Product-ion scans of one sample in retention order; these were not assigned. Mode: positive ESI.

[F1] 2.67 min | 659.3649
strong (>30%): 169.098 344.185
medium (5-30%): 120.086 141.106 183.141 199.109 217.137 227.105 228.113 229.126 245.120 247.137 298.155 316.167 345.191 413.221 491.250
weak (<5%): 439.286

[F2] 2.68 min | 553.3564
strong (>30%): 229.158 326.211
medium (5-30%): 155.119 183.154 195.113 200.141 211.146 230.148 244.131 327.211 409.300
weak (<5%): 217.120 239.091 285.142 310.175 393.226 405.659 498.875

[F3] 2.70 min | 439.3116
strong (>30%): 183.153 211.148
medium (5-30%): 70.067 86.098 116.073 184.154 212.150 229.159 324.229 326.210
weak (<5%): 98.062

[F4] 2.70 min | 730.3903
strong (>30%): 217.137 244.169
medium (5-30%): 147.117 226.158 245.167 340.136 391.235 459.209 488.286
weak (<5%): 167.085 489.287

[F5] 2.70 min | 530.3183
strong (>30%): 155.083 229.158 286.177
medium (5-30%): 70.065 127.091 183.152 217.136 230.160 245.131 302.153 383.234
weak (<5%): 120.085 252.135 284.144

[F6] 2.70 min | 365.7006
strong (>30%): 167.085 217.137 244.169
medium (5-30%): 71.071 72.080 84.078 116.092 122.062 141.145 147.119 151.044 159.080 183.052 195.084 226.159 245.166 300.167 342.180

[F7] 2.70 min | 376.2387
strong (>30%): 120.082 229.157
medium (5-30%): 70.065 166.096 209.090 211.160 217.138 230.165 263.137 376.237
weak (<5%): 130.044 155.065 168.102 173.127 183.149 187.058 210.087 241.135

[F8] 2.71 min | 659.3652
strong (>30%): 227.106 344.185
medium (5-30%): 120.085 141.104 169.100 199.112 217.134 245.130 298.155 316.167 345.185 491.252
weak (<5%): 183.113 229.129 588.297

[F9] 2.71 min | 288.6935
strong (>30%): 110.076 178.136 223.158
medium (5-30%): 95.061 105.070 111.079 116.077 126.092 145.049 158.056 160.089 164.090 172.080 188.114 211.150 221.148 251.155 255.150

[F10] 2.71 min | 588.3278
strong (>30%): 199.108 217.135 227.103 344.183 345.184
medium (5-30%): 120.089 126.056 211.145 218.135 229.129 235.157 245.127 247.131 263.141 281.105 337.223 378.172 502.269

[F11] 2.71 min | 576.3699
strong (>30%): 183.153 211.150 223.155 251.154
medium (5-30%): 110.074 116.072 138.073 178.136 197.132 212.149 224.159 229.162 245.130 252.159 326.211 439.301 461.285 471.196

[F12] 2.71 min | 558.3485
strong (>30%): 263.141 360.194
medium (5-30%): 171.152 195.118 213.093 229.157 230.160 247.116 264.143 327.211 361.196
weak (<5%): 199.153 326.212

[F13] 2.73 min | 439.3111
strong (>30%): 183.152 211.147
medium (5-30%): 70.066 86.098 116.074 184.155 212.151 229.156 324.227 326.209
weak (<5%): 98.062 126.060

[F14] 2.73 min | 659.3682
strong (>30%): 227.106 344.184
medium (5-30%): 141.104 169.100 199.111 217.136 229.121 245.127 247.131 298.158 316.167 345.189 491.249
weak (<5%): 120.084 326.175

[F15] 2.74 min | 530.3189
strong (>30%): 229.156
medium (5-30%): 70.064 120.083 127.089 155.084 217.135 230.159 245.133 284.142 286.180 302.152 383.232
weak (<5%): 183.151 337.234 384.239

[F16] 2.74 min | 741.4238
strong (>30%): 230.116 337.224 365.219 484.292 512.289
medium (5-30%): 155.083 183.153 211.150 217.137 231.116 240.171 245.132 252.138 302.153 440.252 485.295 513.288 594.327

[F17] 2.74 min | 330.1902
strong (>30%): 141.107 169.098 183.114 199.111 217.134 270.168 298.154
medium (5-30%): 70.067 84.042 102.061 118.087 120.083 151.088 170.099 225.103 227.112 245.130 271.167

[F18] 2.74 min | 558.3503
strong (>30%): 263.142 360.195
medium (5-30%): 171.152 195.115 229.159 264.144 361.199 362.203
weak (<5%): 98.063 199.144 265.151

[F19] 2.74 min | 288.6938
strong (>30%): 110.075 178.135 223.159
medium (5-30%): 70.070 94.047 95.060 116.072 121.047 135.101 136.084 159.096 166.063 179.141 181.108 183.152 193.132 237.133 251.156

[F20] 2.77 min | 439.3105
strong (>30%): 183.153 211.146 229.157
medium (5-30%): 86.099 98.063 116.072 184.153 212.151 230.160 326.209
weak (<5%): 324.225

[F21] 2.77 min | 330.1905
strong (>30%): 70.067 120.084 141.106 169.099 183.112 199.111 217.134 245.128 270.163 298.161
medium (5-30%): 86.097 97.062 118.090 151.090 218.139 263.159 299.151 316.176

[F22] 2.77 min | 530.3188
strong (>30%): 155.084 229.157
medium (5-30%): 120.085 127.088 217.134 230.163 245.130 284.141 286.175 383.230

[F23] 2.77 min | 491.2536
strong (>30%): 201.107 217.135 245.130 263.137 376.170
medium (5-30%): 104.054 116.075 120.082 181.098 202.109 229.114 246.134 264.149 328.164 358.156 360.199 361.185 377.178

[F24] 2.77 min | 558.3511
strong (>30%): 263.141 360.194
medium (5-30%): 171.150 264.146 361.196
weak (<5%): 126.064

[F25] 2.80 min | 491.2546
strong (>30%): 104.054 120.083 201.107 217.137 229.112 245.129 376.166
medium (5-30%): 116.073 181.102 182.105 218.140 226.123 246.141 263.139 328.165 358.160 360.193 377.176

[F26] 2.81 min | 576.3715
strong (>30%): 183.153 211.146 223.156 251.150
medium (5-30%): 86.100 110.073 116.073 178.136 184.166 199.119 224.163 229.156 230.153 322.143 326.210 334.139 433.290 461.280

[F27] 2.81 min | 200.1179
strong (>30%): 184.077
medium (5-30%): 120.046 130.066 140.948 144.083 145.056 146.060 156.081 158.064 159.070 160.072 168.091 171.070 172.078 173.085 185.084 198.113
weak (<5%): 91.048

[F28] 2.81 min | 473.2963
strong (>30%): 217.137 229.157
medium (5-30%): 70.066 120.084 183.147 216.115 230.162 245.134 249.077 361.195 440.311
weak (<5%): 86.094 161.107 169.128 214.087 218.095 247.049 348.159

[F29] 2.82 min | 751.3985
strong (>30%): 166.091 197.133 233.135 261.128 263.141 326.176 360.196 489.236
medium (5-30%): 136.086 169.134 181.096 209.091 262.128 264.149 361.202 374.166 461.226 490.236

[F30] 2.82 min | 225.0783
strong (>30%): 179.063
medium (5-30%): 171.065 178.034 180.065 181.074 207.057 208.059
weak (<5%): 137.011 182.079

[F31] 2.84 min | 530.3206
strong (>30%): 155.084 229.158
medium (5-30%): 120.084 127.090 217.136 230.161 245.133 284.141 286.177 302.155 383.227
weak (<5%): 337.226

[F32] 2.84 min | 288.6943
strong (>30%): 110.073 178.135 223.155
medium (5-30%): 70.068 83.064 86.096 95.064 111.078 116.074 137.078 149.107 183.152 194.123 206.131 221.148 224.161 251.155 287.190

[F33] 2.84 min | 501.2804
strong (>30%): 230.116
medium (5-30%): 70.067 120.081 136.079 155.083 183.153 184.077 185.093 211.178 213.086 217.134 229.098 233.137 245.133 261.122 337.227 399.194 476.248

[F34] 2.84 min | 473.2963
strong (>30%): 217.134 229.156
medium (5-30%): 70.066 120.083 177.150 183.138 202.104 218.141 230.162 245.130 258.049 263.148 323.162 360.191 377.226 395.707
weak (<5%): 201.142 318.152

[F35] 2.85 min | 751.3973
strong (>30%): 233.131 261.126 263.140 326.175 360.189 489.235
medium (5-30%): 166.088 169.136 181.096 197.133 229.150 264.147 342.186 361.197 374.180 392.177 461.242 490.245

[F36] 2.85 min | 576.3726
strong (>30%): 183.150 211.146 223.158 229.158 251.152 326.213
medium (5-30%): 70.065 110.069 160.986 178.140 206.135 212.151 224.159 261.130 313.677 327.213 348.207 383.229

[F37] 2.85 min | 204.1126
strong (>30%): 159.070 160.075 202.123
medium (5-30%): 86.100 117.056 120.047 133.056 144.083 149.894 158.063 161.077 172.076 186.091
weak (<5%): 146.072 170.071 175.061 188.228

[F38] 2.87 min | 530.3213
strong (>30%): 229.159
medium (5-30%): 127.090 155.085 230.160 284.143
weak (<5%): 120.084 302.152

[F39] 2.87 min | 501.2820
strong (>30%): 230.117
medium (5-30%): 70.067 133.063 136.077 155.084 183.151 213.090 217.135 229.099 231.119 233.130 240.170 252.138 261.126 269.165 301.193 337.227 365.219

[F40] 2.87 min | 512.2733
strong (>30%): 217.136 230.117 359.209
medium (5-30%): 119.052 132.080 136.077 229.155 233.133 241.179 245.126 261.120 276.141 302.179 311.153 360.196 396.201 502.263 506.267

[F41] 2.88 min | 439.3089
strong (>30%): 229.157 326.211
medium (5-30%): 70.065 86.097 98.061 140.079 178.067 183.148 195.113 211.147 212.150 223.111 230.160 245.130 296.149 327.215 396.138
weak (<5%): 308.207

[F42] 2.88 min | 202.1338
strong (>30%): 159.070
medium (5-30%): 130.068 146.064 151.122 160.074 161.091 162.071 172.071 173.076 184.071 186.057

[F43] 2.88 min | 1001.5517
strong (>30%): 230.117 337.225 365.219 594.320
medium (5-30%): 155.084 211.144 233.131 252.137 261.125 338.231 366.219 390.180 399.205 408.195 562.263 595.321 742.401 772.393

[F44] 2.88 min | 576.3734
strong (>30%): 110.075 155.081 183.152 211.145 223.159 229.150 251.151 326.213
medium (5-30%): 109.040 138.080 178.132 195.089 218.135 373.694 383.229 460.177 461.286 496.258

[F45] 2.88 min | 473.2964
strong (>30%): 229.157
medium (5-30%): 84.049 144.091 185.110 197.074 215.142 216.106 217.137 230.168 231.164 245.124 263.153 270.147 287.147 294.068 338.135 362.203 458.183

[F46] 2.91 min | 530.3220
strong (>30%): 229.159
medium (5-30%): 127.091 155.084 230.161 284.142

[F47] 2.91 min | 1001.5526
strong (>30%): 230.117 337.224 365.221 594.325
medium (5-30%): 155.085 183.151 233.131 240.174 245.131 252.140 261.126 338.230 366.223 390.183 399.202 512.282 595.335 772.404

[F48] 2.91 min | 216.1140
strong (>30%): 183.068 198.095
medium (5-30%): 104.047 143.075 146.056 154.066 159.070 160.113 167.073 170.120 171.070 172.076 174.063 182.098 184.079 186.056 199.100 200.095

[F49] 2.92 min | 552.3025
strong (>30%): 229.157 439.197
medium (5-30%): 104.053 136.043 181.967 211.140 212.111 284.130 296.141 318.151 324.128 324.243 337.233 342.147 362.844 372.942 424.249 440.199

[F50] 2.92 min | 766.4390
strong (>30%): 229.157
medium (5-30%): 120.083 127.088 155.082 183.153 245.123 252.139 302.152 326.208 337.222 365.216 376.217 392.180 530.297 531.311 594.324
weak (<5%): 274.151 366.225

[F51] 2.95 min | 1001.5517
strong (>30%): 183.154 229.154 230.115 252.133 337.223 365.219 594.327
medium (5-30%): 155.082 233.132 240.175 245.132 261.131 329.193 338.232 500.269 505.254 595.335 772.411

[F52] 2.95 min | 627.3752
strong (>30%): 217.137 229.157 383.228
medium (5-30%): 127.090 155.084 183.146 197.136 213.084 230.159 240.172 245.136 286.181 313.179 326.216 337.225 365.212 384.234 485.201

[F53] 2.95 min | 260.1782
strong (>30%): 146.059 147.069 159.067 175.065 186.093 188.079 216.108 242.159
medium (5-30%): 81.020 118.085 133.048 134.057 136.080 176.066 188.149 190.103 193.112 212.104

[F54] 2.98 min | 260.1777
strong (>30%): 147.069 159.068 175.066
medium (5-30%): 123.107 130.095 133.056 145.049 146.061 158.058 160.078 162.059 176.070 186.085 198.095 203.087 205.063 219.105 242.160

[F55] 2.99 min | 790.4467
strong (>30%): 229.156 383.229
medium (5-30%): 155.082 217.134 233.132 245.130 252.136 261.130 270.147 286.177 384.233 385.240 390.179 408.199 530.306 531.292 627.350
weak (<5%): 230.163

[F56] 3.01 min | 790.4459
strong (>30%): 229.156 286.179 383.230
medium (5-30%): 70.066 120.085 127.089 136.075 155.086 217.135 230.159 233.136 245.133 261.124 384.232 408.190 505.244 530.303 562.266

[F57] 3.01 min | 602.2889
strong (>30%): 167.083 217.136 245.132 263.142
medium (5-30%): 70.067 116.073 168.082 211.141 215.097 218.140 243.087 244.123 246.132 257.097 340.139 341.136 360.198 361.193

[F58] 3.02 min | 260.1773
strong (>30%): 147.064 159.075 175.066 186.096
medium (5-30%): 128.053 146.064 160.073 161.083 172.077 173.080 174.059 184.071 188.071 188.147 196.082 242.155 243.029 256.200

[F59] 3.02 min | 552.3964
strong (>30%): 211.148 229.156
medium (5-30%): 183.154 230.164 324.228 409.236
weak (<5%): 167.158 292.116 325.223 342.239 421.277

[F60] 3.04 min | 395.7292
strong (>30%): 120.084 136.078 137.080 217.135 233.128 245.129 261.123 302.146
medium (5-30%): 70.067 98.063 127.092 148.084 155.084 229.159 246.133 286.180 318.146 362.184

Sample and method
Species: Pseudomonas aeruginosa
Mass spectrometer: microTOF LC
Preparation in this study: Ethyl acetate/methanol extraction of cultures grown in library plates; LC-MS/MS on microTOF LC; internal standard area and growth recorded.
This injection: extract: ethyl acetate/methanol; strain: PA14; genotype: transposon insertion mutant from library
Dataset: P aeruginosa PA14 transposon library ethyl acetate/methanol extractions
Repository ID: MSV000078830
